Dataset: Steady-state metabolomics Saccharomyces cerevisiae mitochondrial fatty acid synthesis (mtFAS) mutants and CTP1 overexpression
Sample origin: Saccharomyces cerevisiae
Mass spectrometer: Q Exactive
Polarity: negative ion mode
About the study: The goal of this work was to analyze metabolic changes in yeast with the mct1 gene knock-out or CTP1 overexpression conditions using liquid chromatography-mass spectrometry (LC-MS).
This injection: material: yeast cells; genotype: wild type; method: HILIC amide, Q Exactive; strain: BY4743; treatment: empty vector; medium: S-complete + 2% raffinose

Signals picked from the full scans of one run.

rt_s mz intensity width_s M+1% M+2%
1040 116.929 4.2e6 3 - -
1041 101.025 3.9e6 3 5 -
1042 75.009 3.8e6 2 2 -
1042 96.970 3.7e6 4 - -
1042 78.959 3.6e6 10 - -
1044 75.009 3.8e6 1 - -
1045 75.009 3.7e6 1 - -
1047 194.906 6.6e6 2 - -
1047 96.970 3.8e6 4 - -
1047 116.929 3.8e6 2 - -
1050 75.009 3.4e6 1 - -
1050 191.020 2.9e6 2 - -
1052 101.025 3.7e6 14 5 -
1053 194.906 7.4e6 2 - -
1053 116.929 4.1e6 2 - -
1053 217.003 4.1e6 5 - -
1055 75.009 3.2e6 6 3 -
1056 128.036 1.6e7 19 - -
1060 96.970 3.8e6 5 - -
1062 194.906 6.5e6 2 - -
1062 116.929 3.9e6 2 - -
1063 75.009 3.4e6 1 - -
1064 194.906 8.0e6 2 - -
1064 116.929 4.6e6 5 - -
1064 96.970 3.7e6 7 - -
1067 75.009 3.4e6 2 - -
1068 128.036 1.4e7 9 - -
1075 75.009 3.6e6 2 - -
1075 194.906 7.3e6 2 - -
1075 116.929 4.1e6 2 - -
1075 128.036 1.4e7 5 - -
1078 75.009 3.5e6 1 - -
1080 128.036 1.3e7 5 - -
1084 194.906 7.2e6 3 - -
1084 116.929 4.1e6 3 - -
1088 96.970 3.5e6 7 - -
1089 75.009 3.8e6 7 3 -
1091 128.036 1.3e7 23 - -
1094 134.895 1.0e7 1 - -
1094 116.929 7.1e6 3 - -
1094 96.970 3.2e6 8 - -
1094 136.892 3.1e6 1 - -
1095 194.906 7.5e6 4 1 4
1096 75.009 2.9e6 1 - -
1097 78.959 2.9e6 8 - -
1099 75.009 3.8e6 6 - -
1101 96.970 3.0e6 2 - -
1102 194.906 6.5e6 2 - -
1103 96.970 2.9e6 3 - -
1105 116.929 5.8e6 3 - -
1105 78.959 2.9e6 10 - -
1105 134.895 2.9e6 2 - -
1111 75.009 3.0e6 5 - -
1115 96.970 3.1e6 11 - -
1115 78.959 2.8e6 2 - -
1117 96.970 2.9e6 3 - -
1161 75.009 3.1e6 1 2 -
